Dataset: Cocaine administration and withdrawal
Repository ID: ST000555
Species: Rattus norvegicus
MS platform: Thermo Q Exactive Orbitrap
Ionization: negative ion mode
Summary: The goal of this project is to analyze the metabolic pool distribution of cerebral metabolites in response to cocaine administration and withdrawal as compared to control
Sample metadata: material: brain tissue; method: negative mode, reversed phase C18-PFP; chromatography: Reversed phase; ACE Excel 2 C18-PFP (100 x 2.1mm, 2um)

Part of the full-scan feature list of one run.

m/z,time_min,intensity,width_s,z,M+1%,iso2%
558.3,3.84,7.3e3,3,-,-,-
667.0,3.84,5.6e3,3,-,-,-
888.0,3.85,2.3e4,3,-,-,-
698.3,3.85,1.1e4,2,-,-,-
657.2,3.85,6.3e3,4,1,43,-
281.1,3.85,1.7e4,3,1,25,-
601.4,3.85,1.0e4,2,1,32,-
494.2,3.85,6.8e3,3,-,-,-
249.2,3.85,6.6e3,2,-,-,-
987.8,3.86,3.0e4,3,1,43,-
998.8,3.86,1.1e4,4,1,90,-
599.3,3.86,8.8e3,3,-,-,-
940.7,3.86,6.0e3,2,-,-,-
698.8,3.86,5.6e3,3,-,-,-
762.6,3.87,3.2e4,3,-,-,-
364.2,3.87,2.2e4,2,1,21,11
609.6,3.87,1.3e4,4,-,-,-
748.9,3.87,9.1e3,5,-,-,-
317.2,3.87,6.9e3,2,-,-,-
860.2,3.87,6.7e3,4,-,-,-
570.4,3.88,8.8e3,3,1,25,26
363.2,3.88,6.1e3,2,-,-,-
744.6,3.88,5.9e3,5,-,-,-
477.4,3.89,2.9e4,2,1,22,12
650.5,3.89,2.7e4,2,1,12,-
346.1,3.89,1.2e4,2,1,29,-
808.7,3.89,8.2e3,3,-,-,-
499.3,3.89,8.2e3,2,1,34,-
697.9,3.89,1.1e4,2,-,-,-
430.4,3.89,9.5e3,2,1,35,-
238.2,3.89,5.7e3,3,-,-,-
813.1,3.89,5.6e3,3,-,-,-
884.9,3.90,5.8e3,1,1,35,-
636.5,3.91,6.8e3,3,-,-,-
250.6,3.92,1.2e4,3,-,-,-
373.3,3.92,7.2e3,3,-,-,-
647.7,3.93,3.5e4,3,-,-,-
863.8,3.93,2.1e4,2,1,59,-
586.2,3.93,1.6e4,3,-,-,-
809.6,3.93,8.3e3,3,-,-,-
350.2,3.93,7.0e3,3,-,-,-
576.6,3.93,6.4e3,2,-,-,-
483.3,3.94,1.7e4,2,1,13,-
781.7,3.94,9.1e3,2,1,36,-
592.8,3.94,8.2e3,2,-,-,-
150.0,3.94,6.2e3,2,-,-,-
413.3,3.94,7.1e3,2,-,-,-
897.4,3.94,5.7e3,3,-,-,-
544.0,3.95,2.2e4,3,-,-,-
758.9,3.95,9.2e3,3,-,-,-
849.7,3.95,7.8e3,4,-,-,-
853.4,3.95,7.3e3,4,-,-,-
637.0,3.95,6.6e3,3,1,56,-
629.7,3.96,1.3e4,2,-,-,-
849.4,3.96,1.1e4,3,-,-,-
787.4,3.96,6.6e3,4,-,-,-
980.8,3.97,2.7e4,3,1,46,11
731.0,3.97,1.9e4,2,1,71,14
265.1,3.97,1.7e4,2,1,17,-
991.8,3.97,1.2e4,2,1,69,-
584.7,3.97,8.5e3,3,-,-,-
838.1,3.97,6.8e3,2,-,-,-
411.2,3.97,5.5e3,3,-,-,-
242.2,3.99,1.3e4,2,-,-,-
469.1,3.99,5.9e3,2,-,-,-
274.2,3.99,1.2e4,3,1,22,-
444.3,4.00,1.4e4,2,1,31,12
298.2,4.00,1.1e4,3,1,25,-
403.3,4.00,5.8e3,2,-,-,-
862.8,4.01,1.2e4,2,-,-,-
251.0,4.01,5.6e3,10,-,-,-
646.8,4.02,1.0e4,3,-,-,-
392.3,4.03,2.4e4,2,1,26,-
333.2,4.03,6.9e3,6,-,-,-
766.6,4.03,4.4e4,2,1,6,-
883.5,4.03,3.5e4,4,1,58,19
574.6,4.03,1.5e4,2,-,-,-
930.4,4.03,1.4e4,3,1,30,-
697.7,4.03,1.3e4,3,-,-,-
791.4,4.03,9.5e3,2,-,-,-
806.8,4.03,5.7e3,2,1,75,-
767.1,4.04,8.4e3,4,1,30,-
282.2,4.04,6.3e3,2,-,-,-
806.2,4.05,8.5e3,2,-,-,-
757.6,4.05,8.2e3,3,-,-,-
442.3,4.06,1.1e4,2,-,-,-
332.1,4.06,2.8e4,2,-,-,-
794.5,4.06,1.1e4,3,-,-,-
940.9,4.06,9.7e3,2,-,-,-
754.4,4.07,1.1e4,3,1,49,15
317.1,4.07,8.8e3,2,-,-,-
606.4,4.07,5.7e3,3,-,-,-
949.5,4.07,5.5e3,3,-,-,-
733.6,4.08,1.4e4,3,-,-,-
204.1,4.08,1.2e4,3,-,-,-
253.1,4.08,1.1e4,3,-,-,-
978.5,4.08,6.5e3,4,1,82,-
155.2,4.09,1.8e4,2,-,-,-
271.2,4.09,1.6e4,2,1,20,-
706.4,4.09,6.3e3,3,-,-,-
984.9,4.10,8.3e3,2,1,80,-
313.2,4.10,6.2e3,2,-,-,-
531.3,4.11,4.1e4,3,1,39,14
401.2,4.11,1.4e4,3,1,19,-
614.8,4.11,1.2e4,3,-,-,-
321.2,4.11,1.1e4,2,1,26,-
200.2,4.11,8.3e3,2,-,-,-
637.1,4.11,7.9e3,3,-,-,-
458.4,4.11,7.2e3,2,1,29,-
629.1,4.11,6.9e3,3,-,-,-
571.3,4.11,6.4e3,4,-,-,-
444.3,4.12,3.9e4,2,-,-,-
592.9,4.12,1.1e4,3,-,-,-
838.8,4.13,2.0e4,2,-,-,-
143.1,4.13,1.7e4,2,-,-,-
274.1,4.13,1.7e4,2,1,20,-
141.1,4.13,1.6e4,2,-,-,-
305.2,4.13,1.0e4,2,-,-,-
906.6,4.13,7.8e3,3,-,-,-
771.1,4.13,7.7e3,2,-,-,-
594.3,4.14,3.0e4,2,1,31,13
700.7,4.14,2.2e4,3,1,15,-
296.6,4.14,1.4e4,2,-,-,-
616.4,4.14,1.3e4,2,-,-,-
145.0,4.14,1.1e4,53,-,-,-
442.3,4.14,1.1e4,2,1,35,-
297.3,4.14,7.0e3,3,-,-,-
388.8,4.14,5.9e3,1,-,-,-
294.2,4.14,5.9e3,4,-,-,-
681.7,4.15,1.1e4,2,-,-,-
768.4,4.15,1.0e4,3,-,-,-
410.3,4.16,1.8e4,2,-,-,-
950.0,4.16,1.3e4,3,-,-,-
411.3,4.16,8.1e3,2,1,30,-
466.4,4.17,1.2e4,2,1,42,-
253.1,4.17,8.3e3,3,-,-,-
550.1,4.17,6.9e3,3,-,-,-
127.1,4.17,6.8e3,2,-,-,-
393.2,4.18,4.4e4,2,1,25,11
415.2,4.18,8.3e3,2,-,-,-
250.7,4.19,1.2e4,6,1,16,-
589.4,4.19,7.8e3,3,1,47,-
314.2,4.19,6.4e3,3,-,-,-
356.5,4.19,5.7e3,7,-,-,-
791.3,4.19,1.1e4,3,1,38,-
471.4,4.21,2.1e4,3,1,31,20
257.2,4.21,1.0e4,2,-,-,-
332.2,4.21,5.9e3,2,-,-,-
446.3,4.22,3.6e4,2,1,32,-
385.0,4.22,1.6e4,2,1,33,-
493.4,4.22,6.5e3,3,1,45,-
682.2,4.22,7.0e3,3,-,-,-
468.3,4.22,6.7e3,2,-,-,-
327.2,4.22,6.0e3,3,-,-,-
297.2,4.23,7.5e3,2,-,-,-
596.4,4.23,7.3e3,2,1,58,-
307.2,4.23,6.8e3,2,1,31,-
414.4,4.24,3.2e4,3,1,32,-
436.3,4.24,8.0e3,3,-,-,-
224.2,4.26,6.2e3,3,-,-,-
804.1,4.26,3.9e4,2,1,26,-
395.3,4.26,1.8e4,2,1,25,-
413.3,4.26,1.4e4,2,-,-,-
986.9,4.27,5.8e3,3,1,82,-
357.3,4.28,2.8e4,2,1,24,-
281.2,4.28,2.0e4,4,1,23,-
986.7,4.28,9.8e3,4,1,48,-
379.3,4.28,6.8e3,3,-,-,-
253.1,4.28,6.2e3,3,-,-,-
431.2,4.29,1.2e4,2,1,35,-
550.4,4.30,1.3e4,3,1,26,-
274.3,4.30,7.8e3,3,-,-,-
549.4,4.31,3.7e4,2,1,19,9
471.3,4.31,7.9e3,3,-,-,-
571.4,4.31,7.4e3,2,1,36,-
347.3,4.32,1.1e4,2,1,30,-
509.2,4.33,8.8e3,2,-,-,-
487.3,4.34,1.8e4,2,1,36,-
314.1,4.34,1.3e4,2,1,30,14
404.3,4.34,9.2e3,3,-,-,-
423.3,4.35,8.9e3,3,1,37,-
397.3,4.35,6.9e3,2,-,-,-
227.1,4.36,8.4e3,6,-,-,-
745.0,4.37,1.5e4,2,-,-,-
351.2,4.37,1.0e4,2,-,-,-
252.1,4.37,1.0e4,3,-,-,-
226.2,4.37,9.6e3,2,-,-,-
410.3,4.37,9.1e3,4,-,-,-
329.3,4.37,6.8e3,2,-,-,-
242.2,4.37,6.6e3,3,-,-,-
342.1,4.38,6.5e3,3,-,-,-
229.0,4.39,1.6e4,3,-,-,-
206.2,4.39,9.8e3,3,-,-,-
142.2,4.40,4.0e4,2,-,-,-
307.2,4.40,3.9e4,2,1,28,6
391.0,4.40,2.0e4,1,-,-,-
413.2,4.40,1.1e4,3,-,-,-
615.3,4.40,7.1e3,3,1,59,-
743.4,4.40,6.0e3,2,1,48,-
365.2,4.41,6.4e3,2,-,-,-
